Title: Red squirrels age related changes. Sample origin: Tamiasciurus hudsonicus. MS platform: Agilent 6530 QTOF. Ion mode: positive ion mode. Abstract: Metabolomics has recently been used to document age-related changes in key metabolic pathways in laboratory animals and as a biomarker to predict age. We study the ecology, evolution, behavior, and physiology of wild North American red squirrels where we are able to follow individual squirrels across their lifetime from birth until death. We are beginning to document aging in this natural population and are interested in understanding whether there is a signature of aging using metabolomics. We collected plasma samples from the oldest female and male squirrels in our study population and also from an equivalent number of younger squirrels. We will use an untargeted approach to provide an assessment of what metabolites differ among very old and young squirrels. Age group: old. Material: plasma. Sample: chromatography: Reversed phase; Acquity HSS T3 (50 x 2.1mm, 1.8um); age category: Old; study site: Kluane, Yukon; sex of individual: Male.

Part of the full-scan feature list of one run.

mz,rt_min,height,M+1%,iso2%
551.246,11.70,9.3e3,28,11
369.154,11.70,6.8e3,18,-
165.091,11.70,3.2e3,-,-
313.165,11.70,2.7e3,-,-
131.050,11.71,4.4e3,16,-
317.210,11.72,3.0e3,-,-
267.122,11.73,5.2e3,-,-
211.097,11.73,4.8e3,-,-
334.206,11.75,5.4e3,29,10
281.190,11.76,1.4e4,21,-
493.244,11.76,8.7e3,32,-
167.142,11.76,3.0e3,-,-
343.176,11.77,1.5e4,20,6
299.201,11.77,1.3e4,26,7
528.280,11.77,1.1e4,32,14
457.222,11.77,7.5e3,26,11
475.234,11.77,4.5e3,30,-
565.192,11.77,2.9e3,-,-
269.190,11.77,6.3e3,20,-
187.112,11.77,5.3e3,17,-
275.104,11.77,3.0e3,33,-
550.219,11.78,2.7e3,-,-
297.183,11.79,3.0e3,30,-
425.145,11.79,2.9e3,-,-
531.222,11.80,3.9e3,34,-
584.294,11.85,7.1e3,82,-
584.543,11.86,9.2e3,38,-
191.088,11.86,7.0e3,-,-
584.793,11.86,6.7e3,-,-
778.719,11.86,2.8e3,124,-
190.086,11.87,9.8e3,-,-
223.095,11.87,8.8e3,-,-
212.069,11.87,5.2e3,-,-
213.067,11.87,4.0e3,-,-
130.067,11.87,3.0e3,-,-
139.965,11.88,2.6e3,-,-
425.143,11.89,6.7e3,22,-
209.117,11.89,5.5e3,-,-
183.101,11.89,3.7e3,-,-
286.112,11.92,5.8e3,-,-
227.130,11.95,3.9e3,-,-
227.128,11.96,4.1e3,-,-
269.138,11.99,3.1e3,-,-
245.139,12.02,3.1e3,-,-
379.213,12.02,3.0e3,30,-
245.137,12.04,3.1e3,-,-
361.142,12.05,5.2e3,27,-
293.137,12.05,2.8e3,-,-
223.095,12.06,8.8e3,-,-
165.092,12.07,3.4e3,-,-
397.148,12.07,3.3e3,21,-
281.125,12.07,2.7e3,-,-
215.046,12.08,4.7e3,31,-
355.119,12.09,3.1e3,30,-
383.169,12.10,7.2e3,25,-
365.193,12.10,3.7e3,27,22
509.238,12.13,9.0e3,28,-
81.070,12.16,6.2e3,-,-
216.063,12.16,2.7e3,-,-
236.060,12.17,9.4e3,-,-
157.087,12.17,7.4e3,15,-
195.034,12.17,5.0e3,-,-
201.050,12.17,4.9e3,-,-
293.061,12.17,4.7e3,18,24
241.039,12.17,7.7e3,-,-
252.033,12.17,6.4e3,20,-
115.039,12.17,4.5e3,-,-
201.052,12.17,4.3e3,-,-
97.511,12.18,4.8e3,-,-
308.153,12.22,1.1e4,21,-
311.183,12.25,3.2e3,-,-
213.149,12.26,5.4e3,16,-
253.143,12.27,1.4e4,-,-
169.122,12.27,2.7e3,-,-
209.117,12.27,4.5e3,-,-
234.153,12.28,6.8e3,-,-
335.222,12.28,4.8e3,26,-
317.212,12.29,1.8e4,23,-
299.201,12.29,1.0e4,30,-
493.244,12.29,8.9e3,32,-
546.292,12.29,8.8e3,30,8
151.076,12.29,7.7e3,-,-
567.213,12.29,6.1e3,30,12
547.289,12.29,3.6e3,20,-
223.095,12.32,3.5e3,-,-
251.137,12.34,8.0e3,20,-
158.999,12.36,6.0e3,-,-
457.223,12.41,6.3e3,27,-
281.189,12.41,4.2e3,23,-
533.237,12.42,8.9e3,31,27
475.233,12.42,5.2e3,38,-
247.108,12.42,4.6e3,-,-
549.230,12.43,5.5e3,-,-
238.142,12.45,6.6e3,22,-
198.149,12.45,3.5e3,-,-
188.165,12.46,9.7e3,12,-
216.159,12.46,3.7e3,-,-
195.102,12.47,7.2e3,-,-
155.107,12.47,4.7e3,-,-
335.222,12.47,4.6e3,-,-
